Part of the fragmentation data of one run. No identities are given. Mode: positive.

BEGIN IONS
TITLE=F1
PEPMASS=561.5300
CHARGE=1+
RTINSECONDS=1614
281.3483 217
282.3270 160
331.0995 161
390.3394 42
505.1249 426
506.1285 90
526.5494 140
527.5437 67
543.6194 62
544.5148 999
END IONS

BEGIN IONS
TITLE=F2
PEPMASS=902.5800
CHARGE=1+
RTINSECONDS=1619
311.3878 181
531.1844 181
603.6334 999
622.4070 182
623.4169 390
690.4585 341
702.1958 220
858.5565 209
866.4875 237
886.0045 311
END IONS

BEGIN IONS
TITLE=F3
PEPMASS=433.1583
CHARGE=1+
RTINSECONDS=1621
98.9853 152
147.1183 412
215.1448 68
223.0540 89
244.9998 646
279.1174 51
321.0317 244
377.0951 264
416.3564 132
433.1584 999
END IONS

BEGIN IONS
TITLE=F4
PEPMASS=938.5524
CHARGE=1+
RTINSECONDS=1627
275.1802 322
453.4725 455
628.3828 339
653.9642 308
659.3638 629
682.0840 310
694.5314 486
702.3519 375
768.1052 340
920.7227 999
END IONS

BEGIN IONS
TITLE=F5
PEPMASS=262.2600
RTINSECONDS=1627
95.0865 525
104.1153 355
123.0821 342
125.0545 228
135.1185 341
137.1333 315
245.2290 999
END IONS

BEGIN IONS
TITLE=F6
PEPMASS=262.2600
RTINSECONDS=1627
123.1666 155
137.1764 92
149.1528 177
151.1593 85
161.1456 55
165.2133 130
175.1866 168
179.1996 44
189.2343 58
245.2256 999
END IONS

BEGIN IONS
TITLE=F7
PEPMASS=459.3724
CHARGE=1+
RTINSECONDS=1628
123.0579 540
180.1404 217
189.1060 399
197.1659 426
225.0695 395
253.0777 999
297.0092 160
326.3168 151
337.1962 241
441.3302 183
END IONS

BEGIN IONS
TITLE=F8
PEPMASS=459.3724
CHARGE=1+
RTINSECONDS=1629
225.0633 172
253.1378 355
319.1571 161
403.2759 115
413.2982 128
421.4335 142
423.3368 189
424.3515 135
441.3256 999
442.3874 729
END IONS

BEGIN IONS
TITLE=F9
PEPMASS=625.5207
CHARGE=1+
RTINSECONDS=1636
294.3441 188
346.1893 187
419.2570 52
467.4565 592
569.3573 138
589.6824 162
593.3908 66
607.5486 999
608.5350 94
616.6779 91
END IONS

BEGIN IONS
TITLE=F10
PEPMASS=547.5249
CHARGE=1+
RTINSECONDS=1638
245.2854 121
263.1906 138
280.3203 999
407.8051 98
487.5817 98
491.3265 155
502.2646 86
529.5187 505
530.5115 529
538.4930 100
END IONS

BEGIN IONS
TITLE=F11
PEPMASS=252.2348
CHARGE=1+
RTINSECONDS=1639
109.0763 100
111.0714 91
124.1131 87
135.1747 88
136.1040 76
178.1933 68
195.1256 84
233.2780 882
234.2155 999
235.2534 146
END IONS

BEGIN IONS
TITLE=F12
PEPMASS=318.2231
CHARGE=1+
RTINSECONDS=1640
189.1100 156
203.2568 112
217.1363 156
236.1667 121
262.1241 144
273.3259 121
276.2125 148
283.2815 448
300.2968 352
301.2434 999
END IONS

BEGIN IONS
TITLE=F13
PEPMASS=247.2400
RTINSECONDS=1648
135.1775 624
148.1147 592
149.0788 605
162.1256 826
163.1291 896
164.1367 521
176.0872 999
177.1216 863
190.1175 714
191.1440 548
END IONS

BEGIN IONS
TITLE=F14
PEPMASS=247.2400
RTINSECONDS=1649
121.0580 400
135.0286 748
149.1434 908
162.0800 640
163.1236 859
164.1850 488
176.1039 795
177.1515 999
190.1498 449
191.1439 656
END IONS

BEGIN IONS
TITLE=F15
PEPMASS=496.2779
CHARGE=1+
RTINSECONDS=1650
217.0003 972
226.2378 535
302.2419 999
313.3268 223
406.4046 241
424.4500 501
440.3175 198
477.5476 177
478.4658 813
479.5240 747
END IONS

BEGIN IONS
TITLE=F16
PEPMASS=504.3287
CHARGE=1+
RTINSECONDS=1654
108.0455 93
149.0613 131
174.2192 24
276.2649 23
319.1121 153
375.1758 999
385.7592 22
431.2390 285
451.6648 21
504.3267 32
END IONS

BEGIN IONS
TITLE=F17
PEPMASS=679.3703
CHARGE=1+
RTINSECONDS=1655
318.0802 261
319.2277 320
366.3967 247
382.4258 337
400.1768 437
438.2778 334
494.2368 724
550.3827 406
661.2312 745
662.5803 999
END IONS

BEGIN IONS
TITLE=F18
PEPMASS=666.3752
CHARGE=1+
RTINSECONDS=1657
215.1449 20
223.0543 33
271.2083 54
279.1170 85
335.1805 113
433.1583 44
453.1275 61
509.1900 401
565.2534 165
621.3162 999
END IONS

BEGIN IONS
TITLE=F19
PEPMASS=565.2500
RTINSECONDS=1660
215.1387 40
241.2030 44
271.1637 105
279.0491 46
309.2599 23
335.1189 142
377.1004 29
453.1203 89
509.1840 999
556.4688 25
END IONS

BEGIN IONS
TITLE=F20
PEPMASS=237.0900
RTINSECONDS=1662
116.9692 999
134.9799 122
152.9907 36
195.0381 653
END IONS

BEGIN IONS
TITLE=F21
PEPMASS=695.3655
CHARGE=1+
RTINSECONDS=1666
283.3324 318
311.3719 436
571.1743 269
621.4885 389
622.4595 298
637.4286 428
639.4518 712
677.0062 313
677.6064 999
678.5187 436
END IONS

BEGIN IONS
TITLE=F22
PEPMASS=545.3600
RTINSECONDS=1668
116.0250 24
165.0332 41
314.8194 27
353.1903 305
456.2032 31
457.2073 70
489.2611 65
511.2650 27
512.2701 42
513.2715 999
END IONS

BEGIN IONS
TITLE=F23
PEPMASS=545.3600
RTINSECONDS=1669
353.3206 138
489.3446 93
512.4099 63
513.3304 999
514.3607 27
527.5382 44
528.4615 40
END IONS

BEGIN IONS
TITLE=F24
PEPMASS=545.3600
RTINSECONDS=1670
353.1832 151
489.2968 108
512.4339 35
513.3256 999
527.5039 24
528.4877 47
END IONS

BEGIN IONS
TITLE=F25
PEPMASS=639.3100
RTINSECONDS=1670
394.0930 26
395.0958 24
433.1584 23
526.1888 62
527.1910 128
582.2512 241
583.2541 999
639.3174 449
END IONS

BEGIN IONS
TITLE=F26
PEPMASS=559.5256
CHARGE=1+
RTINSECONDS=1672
263.3213 104
280.1932 999
425.3441 45
449.2467 51
496.3390 94
503.3449 655
504.3335 132
524.5947 214
541.2806 62
542.5114 507
END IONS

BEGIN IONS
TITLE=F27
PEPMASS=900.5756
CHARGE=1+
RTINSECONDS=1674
205.0076 256
565.4121 596
601.5574 914
603.6223 999
621.4076 937
694.1980 302
846.2146 479
882.5138 541
884.1653 246
891.3668 278
END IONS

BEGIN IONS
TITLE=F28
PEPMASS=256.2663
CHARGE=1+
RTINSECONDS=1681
157.1831 124
180.0531 86
196.2487 152
200.2394 142
209.1273 167
210.1458 246
220.2742 263
228.2343 83
238.2390 999
239.2495 212
END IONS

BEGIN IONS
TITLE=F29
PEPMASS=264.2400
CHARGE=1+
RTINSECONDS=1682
95.0929 79
109.1395 89
123.0829 91
135.1582 90
149.1830 98
150.1026 79
164.1805 78
165.1431 72
245.2395 330
246.2290 999
END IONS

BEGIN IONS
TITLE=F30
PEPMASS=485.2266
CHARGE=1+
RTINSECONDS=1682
215.1454 113
223.0543 207
271.2086 214
279.1175 272
297.1284 74
335.1807 156
373.1005 103
417.1636 97
429.1638 999
485.2281 966
END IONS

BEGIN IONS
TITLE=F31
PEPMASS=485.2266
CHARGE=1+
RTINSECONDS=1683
215.1195 37
241.1672 113
271.2003 108
279.1132 28
335.1747 112
373.1263 56
417.2161 49
429.1718 999
429.7771 34
END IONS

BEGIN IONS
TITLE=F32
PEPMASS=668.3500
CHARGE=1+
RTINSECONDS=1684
321.0319 60
331.1339 714
369.1863 217
377.0952 323
387.1970 620
433.1584 999
583.2645 133
621.3162 65
623.3232 57
639.3272 174
END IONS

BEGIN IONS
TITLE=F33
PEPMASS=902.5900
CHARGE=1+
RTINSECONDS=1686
603.7822 443
621.3538 279
622.6045 300
623.4242 444
684.4998 255
822.6968 268
857.1686 260
884.5603 999
885.7776 537
901.0413 248
END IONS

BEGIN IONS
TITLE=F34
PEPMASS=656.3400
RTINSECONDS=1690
278.2184 79
279.2249 46
294.1402 25
296.2636 113
600.3702 38
611.3818 121
638.6191 77
639.3803 999
END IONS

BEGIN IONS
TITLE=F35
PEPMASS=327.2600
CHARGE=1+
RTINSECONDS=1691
95.0865 119
109.1022 106
135.1181 115
191.1813 315
209.1920 319
237.1870 150
255.1979 457
273.2086 999
309.2455 134
327.2559 429
END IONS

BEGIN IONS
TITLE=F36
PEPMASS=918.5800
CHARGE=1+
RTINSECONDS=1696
311.3184 30
581.3936 26
582.3656 47
583.3440 46
637.3682 999
638.3217 486
639.3615 418
822.2836 23
900.4515 36
901.6608 67
END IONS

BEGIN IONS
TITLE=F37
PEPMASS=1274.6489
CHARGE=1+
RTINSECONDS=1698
526.4197 75
581.4156 229
582.4600 170
637.3771 999
638.3297 896
669.3850 65
670.5750 133
934.0164 175
1051.8208 101
1256.4546 123
END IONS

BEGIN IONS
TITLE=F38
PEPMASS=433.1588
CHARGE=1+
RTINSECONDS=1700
98.9853 706
117.0112 117
147.0218 72
147.1183 660
215.1452 85
223.0541 141
244.9998 828
321.0317 288
377.0951 350
433.1584 999
END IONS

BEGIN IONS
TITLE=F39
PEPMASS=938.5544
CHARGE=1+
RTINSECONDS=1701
383.1887 763
504.4696 541
659.4999 999
660.6406 701
851.3865 902
880.6278 561
882.9067 674
902.5817 540
920.1173 933
920.8346 894
END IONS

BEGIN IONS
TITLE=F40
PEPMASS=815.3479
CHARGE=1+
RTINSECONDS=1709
116.9692 292
142.9882 28
184.0754 176
195.0379 999
298.8321 27
311.2949 57
390.9944 24
397.9738 27
490.2863 25
502.4696 30
END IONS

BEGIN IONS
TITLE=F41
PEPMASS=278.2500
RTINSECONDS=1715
123.1160 32
151.1514 45
163.1669 78
182.1620 26
208.1806 36
219.2531 31
233.2222 43
243.1969 401
260.2825 148
261.2004 999
END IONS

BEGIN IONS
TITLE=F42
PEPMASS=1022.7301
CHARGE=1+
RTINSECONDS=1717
283.2021 704
327.3750 37
415.3299 96
485.3709 41
723.6312 32
917.8081 45
961.8779 26
1004.7933 106
1005.7308 999
1006.5437 25
END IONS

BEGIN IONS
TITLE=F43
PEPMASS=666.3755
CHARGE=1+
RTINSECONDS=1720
215.1452 32
223.0540 36
271.2085 63
279.1171 82
335.1802 105
433.1588 49
453.1273 63
509.1900 379
565.2535 159
621.3163 999
END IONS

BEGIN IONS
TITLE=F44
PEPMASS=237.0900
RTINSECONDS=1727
111.0816 24
116.9691 999
134.9798 128
152.9905 40
195.0380 810
219.1402 31
237.0864 49
END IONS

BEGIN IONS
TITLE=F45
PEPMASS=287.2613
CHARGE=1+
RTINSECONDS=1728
97.0060 34
98.9852 45
124.1214 21
125.0010 74
160.9778 74
162.9751 45
177.0692 999
222.9695 26
224.9681 92
END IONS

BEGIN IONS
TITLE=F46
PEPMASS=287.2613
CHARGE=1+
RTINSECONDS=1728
177.1066 380
187.0826 108
191.1337 125
203.1926 85
227.1522 87
229.1265 90
231.1763 115
245.1005 220
259.0772 99
269.1721 999
END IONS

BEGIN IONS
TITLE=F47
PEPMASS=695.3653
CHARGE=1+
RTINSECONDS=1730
233.1280 243
291.3584 184
311.2445 362
358.3094 172
416.2750 175
561.9911 171
580.0284 165
677.9670 603
678.6705 208
686.5574 999
END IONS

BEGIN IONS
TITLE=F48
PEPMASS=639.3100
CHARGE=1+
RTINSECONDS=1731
331.1340 57
387.1978 40
394.0947 70
395.0940 51
433.1590 75
526.1889 110
527.1910 247
582.2519 209
583.2545 999
639.3181 194
END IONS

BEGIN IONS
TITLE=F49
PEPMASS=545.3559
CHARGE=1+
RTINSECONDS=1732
223.1116 380
264.1732 257
353.2760 272
487.3955 171
489.2763 183
509.5059 169
513.3200 373
524.9493 205
527.4845 999
528.4409 898
END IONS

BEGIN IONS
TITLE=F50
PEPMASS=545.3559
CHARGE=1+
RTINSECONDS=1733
223.1794 199
264.2149 498
339.2887 174
353.3123 162
403.3914 121
460.2786 109
489.3805 468
500.4044 255
527.4794 999
528.3903 483
END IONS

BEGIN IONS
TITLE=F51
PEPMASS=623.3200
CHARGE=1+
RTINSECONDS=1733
147.1184 37
148.1217 17
245.0000 29
296.1150 15
377.0952 22
378.0979 27
433.1587 136
434.1617 249
435.1642 108
623.3238 999
END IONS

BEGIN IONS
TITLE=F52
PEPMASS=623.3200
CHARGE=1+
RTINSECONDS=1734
336.1878 95
361.0921 73
417.2103 374
433.1999 344
434.2002 513
435.1603 121
510.2705 214
511.2309 322
566.3702 341
567.3363 999
END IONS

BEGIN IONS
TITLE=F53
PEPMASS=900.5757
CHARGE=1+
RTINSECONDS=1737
335.0335 178
369.2348 84
509.3270 218
565.4491 199
601.6621 410
603.4731 112
621.3430 999
681.3875 96
788.5267 80
844.6503 312
END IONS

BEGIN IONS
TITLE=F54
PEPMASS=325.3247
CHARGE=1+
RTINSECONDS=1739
191.1369 147
205.0311 130
217.2415 293
235.2683 631
253.2229 541
280.2557 654
281.3471 108
289.2745 522
293.3034 174
307.3143 999
END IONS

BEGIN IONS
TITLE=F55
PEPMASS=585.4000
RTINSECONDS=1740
133.0872 57
163.1134 37
164.1167 34
219.1764 893
220.1798 999
221.1830 453
529.2001 37
END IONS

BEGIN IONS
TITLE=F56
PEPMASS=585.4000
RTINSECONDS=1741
219.1344 857
220.1279 999
221.1098 467
456.2405 29
512.4091 29
528.2995 21
529.1819 51
567.4260 46
568.4638 184
END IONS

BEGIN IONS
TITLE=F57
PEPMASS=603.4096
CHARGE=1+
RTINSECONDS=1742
95.0862 68
104.0216 54
168.1328 53
174.7915 54
219.1751 84
265.2576 63
311.2933 78
369.1856 84
547.2242 59
603.4042 999
END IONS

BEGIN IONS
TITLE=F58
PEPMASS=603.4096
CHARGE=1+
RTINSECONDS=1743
540.5269 47
545.3476 999
545.9979 35
547.3698 29
585.4814 37
586.5053 23
END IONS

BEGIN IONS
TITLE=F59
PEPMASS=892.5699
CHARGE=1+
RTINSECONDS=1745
133.0867 74
242.9272 39
256.2655 147
283.2664 207
284.2688 204
285.2709 78
393.0851 59
525.1847 190
581.2485 999
637.3112 382
END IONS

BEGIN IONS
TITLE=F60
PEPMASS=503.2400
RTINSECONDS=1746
147.0219 43
210.1621 146
321.0317 276
377.0950 968
433.1579 139
447.1739 99
503.2366 999
END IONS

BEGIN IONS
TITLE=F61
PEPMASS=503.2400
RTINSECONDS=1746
210.0846 33
377.0774 999
433.1423 948
433.8181 43
447.1823 282
485.4450 27
486.4090 26
END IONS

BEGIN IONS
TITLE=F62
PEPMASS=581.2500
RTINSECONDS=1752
147.1185 17
239.0496 20
295.1131 16
337.0274 85
393.0912 200
394.0945 23
469.1234 67
525.1860 537
526.1897 110
581.2496 999
END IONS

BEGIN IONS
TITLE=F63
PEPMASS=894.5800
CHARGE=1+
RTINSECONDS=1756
583.3199 21
637.3514 214
638.3398 708
639.3146 999
640.2664 21
877.7357 42
END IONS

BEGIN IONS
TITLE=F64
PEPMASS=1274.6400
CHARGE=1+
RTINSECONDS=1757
393.1485 21
525.3151 76
526.3473 67
581.2853 360
582.2321 385
637.3261 999
638.3272 985
639.3213 23
END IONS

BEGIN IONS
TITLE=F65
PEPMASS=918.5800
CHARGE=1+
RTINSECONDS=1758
263.2950 25
280.3023 51
281.3330 50
311.3090 25
582.3938 40
637.3721 462
638.3719 819
639.3862 999
873.7548 23
901.7360 68
END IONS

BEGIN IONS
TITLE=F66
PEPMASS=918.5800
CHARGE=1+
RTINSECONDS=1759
280.3441 61
283.3556 30
311.2230 30
581.4492 34
582.1567 31
583.4568 41
637.3716 559
638.3281 822
639.3477 999
900.4762 45
END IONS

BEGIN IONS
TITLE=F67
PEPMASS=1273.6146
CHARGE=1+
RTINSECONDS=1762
469.1720 23
525.1841 191
581.2852 421
637.3333 999
638.2063 26
END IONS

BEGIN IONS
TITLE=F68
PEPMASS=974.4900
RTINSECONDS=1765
236.2247 198
320.2780 184
361.2324 171
450.2652 82
581.3364 554
582.5469 82
588.6216 165
656.5613 999
719.4377 276
927.9951 254
END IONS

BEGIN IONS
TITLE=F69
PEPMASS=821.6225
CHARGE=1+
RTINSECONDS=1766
256.2341 491
522.6071 96
523.4850 110
524.5288 114
547.7393 89
549.5045 357
550.5704 999
576.6067 94
578.6550 90
804.7397 152
END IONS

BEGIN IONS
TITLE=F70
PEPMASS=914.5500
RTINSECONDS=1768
515.2473 306
563.4718 367
570.3523 460
604.1571 279
621.4464 999
737.1803 416
852.6023 309
858.5010 482
872.2913 338
882.7527 621
END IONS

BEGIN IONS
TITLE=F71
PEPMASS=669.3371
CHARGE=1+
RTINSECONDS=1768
313.1231 67
331.1342 536
369.1867 374
377.0956 340
387.1974 628
433.1588 999
527.2018 69
583.2650 255
639.3281 284
669.3380 73
END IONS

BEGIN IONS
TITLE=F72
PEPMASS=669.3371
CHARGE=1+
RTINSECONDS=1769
387.2155 24
433.2013 101
583.3575 129
613.3351 215
639.3831 999
END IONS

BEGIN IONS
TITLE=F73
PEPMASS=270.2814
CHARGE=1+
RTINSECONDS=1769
158.1482 999
158.9144 51
215.2733 113
252.3187 85
253.2961 146
END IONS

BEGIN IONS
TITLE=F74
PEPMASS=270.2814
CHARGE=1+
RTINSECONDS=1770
71.0968 43
158.1327 999
215.2113 112
216.2161 120
252.1913 101
253.2431 137
END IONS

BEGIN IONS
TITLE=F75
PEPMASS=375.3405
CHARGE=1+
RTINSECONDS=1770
263.1102 45
319.1150 999
320.0075 31
359.3778 68
END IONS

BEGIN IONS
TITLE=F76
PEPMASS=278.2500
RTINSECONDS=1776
124.1358 51
137.1591 59
156.1978 46
187.1218 57
215.2686 52
232.8723 50
236.2831 999
243.1945 211
260.2640 63
261.2396 694
END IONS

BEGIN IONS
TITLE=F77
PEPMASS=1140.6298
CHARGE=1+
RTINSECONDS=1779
538.3904 92
581.3787 121
637.3958 195
667.4440 342
884.8624 262
885.6471 999
1073.6976 162
1119.7866 183
1122.7965 195
1123.8726 119
END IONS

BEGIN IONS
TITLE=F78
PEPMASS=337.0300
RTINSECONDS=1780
141.0726 471
150.9606 157
159.0236 291
162.9539 999
174.9832 336
227.0030 273
239.0840 396
254.9723 245
307.0868 207
319.1941 335
END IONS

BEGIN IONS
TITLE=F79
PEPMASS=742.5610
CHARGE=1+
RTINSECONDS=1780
147.1185 27
256.2659 40
263.0477 29
283.2666 45
311.2958 38
319.1123 201
375.1759 999
431.2388 135
658.2238 61
659.2335 27
END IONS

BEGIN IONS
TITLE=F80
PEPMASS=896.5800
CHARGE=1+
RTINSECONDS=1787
583.5944 129
638.2927 481
639.3901 589
640.3695 803
641.3609 999
684.8810 78
768.4762 115
840.6017 85
878.5463 199
879.8876 620
END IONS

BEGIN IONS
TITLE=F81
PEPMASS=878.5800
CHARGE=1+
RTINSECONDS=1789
577.7161 228
579.5730 337
604.9343 154
605.6576 214
607.7087 175
621.3846 167
622.5211 680
623.4438 999
860.5160 160
861.5078 133
END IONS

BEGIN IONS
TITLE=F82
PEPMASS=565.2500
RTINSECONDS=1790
215.1452 184
219.1763 197
220.1798 126
223.0543 207
271.2080 306
279.1172 297
335.1800 236
453.1273 217
509.1921 616
565.2570 999
END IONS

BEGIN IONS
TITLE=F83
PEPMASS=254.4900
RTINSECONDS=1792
254.0133 36
254.0952 100
254.1873 29
254.2505 999
END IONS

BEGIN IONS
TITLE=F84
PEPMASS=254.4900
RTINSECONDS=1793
123.1563 216
135.1352 385
177.2132 999
186.1809 309
195.2439 326
196.8656 627
198.1700 411
END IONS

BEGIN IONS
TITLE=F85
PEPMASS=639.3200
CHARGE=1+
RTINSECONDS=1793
331.1343 34
393.0901 46
394.0935 71
395.0948 73
433.1581 57
526.1880 134
527.1912 254
582.2515 273
583.2543 999
639.3177 210
END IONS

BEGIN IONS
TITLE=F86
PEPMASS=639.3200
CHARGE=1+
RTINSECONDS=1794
433.1775 38
526.2491 33
527.2341 35
581.4110 125
582.3367 838
583.2393 999
END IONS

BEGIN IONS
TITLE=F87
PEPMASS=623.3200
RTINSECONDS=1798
353.2245 179
354.2171 286
417.1504 360
433.1976 487
434.1628 672
435.2077 218
510.2477 278
511.2410 255
566.3468 771
567.2950 999
END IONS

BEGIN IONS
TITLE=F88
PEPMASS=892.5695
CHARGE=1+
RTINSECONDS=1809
256.2661 154
393.0893 51
510.1166 22
525.1848 140
526.1680 22
581.2482 999
637.3115 400
END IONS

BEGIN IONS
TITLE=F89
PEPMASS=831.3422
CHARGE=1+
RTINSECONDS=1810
116.9690 314
148.0507 39
195.0380 999
283.2661 108
469.1000 39
525.1667 51
526.1715 68
581.2396 45
629.8019 39
632.6558 39
END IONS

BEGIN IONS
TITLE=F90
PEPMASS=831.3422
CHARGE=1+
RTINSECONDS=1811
194.9517 999
283.2131 150
284.2485 32
311.2427 51
575.6417 39
576.5377 56
785.6998 120
786.5134 112
813.5885 97
814.6453 46
END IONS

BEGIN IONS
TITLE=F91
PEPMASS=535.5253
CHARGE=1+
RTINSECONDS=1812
255.2459 44
256.2141 461
263.1974 72
280.2171 999
281.0428 185
503.1716 205
517.4947 42
518.6604 110
519.2704 525
527.1844 36
END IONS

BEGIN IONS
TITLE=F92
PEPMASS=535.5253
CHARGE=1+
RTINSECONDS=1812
245.2386 35
255.1947 35
256.2496 453
263.2540 74
280.2773 999
281.0337 181
463.5175 50
503.1356 196
517.5237 117
519.1010 517
END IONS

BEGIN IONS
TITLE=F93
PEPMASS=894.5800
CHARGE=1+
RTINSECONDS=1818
582.1453 28
637.3107 243
638.3402 799
639.3468 999
640.4924 38
END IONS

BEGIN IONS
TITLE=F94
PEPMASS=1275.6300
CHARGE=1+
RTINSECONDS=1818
470.2761 38
525.3342 85
526.3154 166
527.2913 66
581.3138 376
582.3793 352
583.3568 268
637.3674 701
638.3832 999
639.4017 710
END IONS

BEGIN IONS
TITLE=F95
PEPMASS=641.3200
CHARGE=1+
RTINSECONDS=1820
395.0953 52
396.0978 62
525.1620 45
527.1906 41
528.1946 150
529.1966 223
583.2564 47
584.2572 385
585.2601 999
641.3237 216
END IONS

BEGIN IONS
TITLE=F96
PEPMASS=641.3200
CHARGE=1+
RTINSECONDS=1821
528.2177 29
529.2357 36
583.3413 137
584.2984 670
585.2712 999
585.9300 47
END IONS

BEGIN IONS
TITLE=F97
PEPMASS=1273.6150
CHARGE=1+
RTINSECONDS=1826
469.1930 29
525.2028 146
581.2746 405
637.3383 999
END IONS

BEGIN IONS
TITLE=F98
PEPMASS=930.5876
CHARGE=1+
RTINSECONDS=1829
311.3182 999
493.4821 91
637.5046 468
649.3972 217
655.3306 92
722.4390 106
741.0160 112
767.6025 132
769.6284 107
921.5210 167
END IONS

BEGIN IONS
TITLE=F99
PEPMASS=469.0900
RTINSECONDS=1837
141.0720 125
159.0829 109
169.0786 65
175.0181 34
227.0502 138
239.0504 448
240.0538 43
283.1135 51
413.0608 999
414.0644 143
END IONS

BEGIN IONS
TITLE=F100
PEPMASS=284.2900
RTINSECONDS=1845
185.2283 26
247.3008 50
248.3040 74
249.2838 498
266.2631 107
267.2725 999
268.0814 23
END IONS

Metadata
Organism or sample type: Mus musculus
MS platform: LTQ Orbitrap Velos
Preparation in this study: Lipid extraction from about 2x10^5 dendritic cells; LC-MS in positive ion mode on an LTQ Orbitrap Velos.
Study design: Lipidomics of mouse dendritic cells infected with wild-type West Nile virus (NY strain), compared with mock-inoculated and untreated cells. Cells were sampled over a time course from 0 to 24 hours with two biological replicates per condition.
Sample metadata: treatment: untreated; method: lipidomics, positive mode, LTQ Orbitrap Velos; time: 0 h; material: dendritic cells
Data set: Mouse dendritic cell lipidome response to wild-type West Nile virus (WNV-NY)
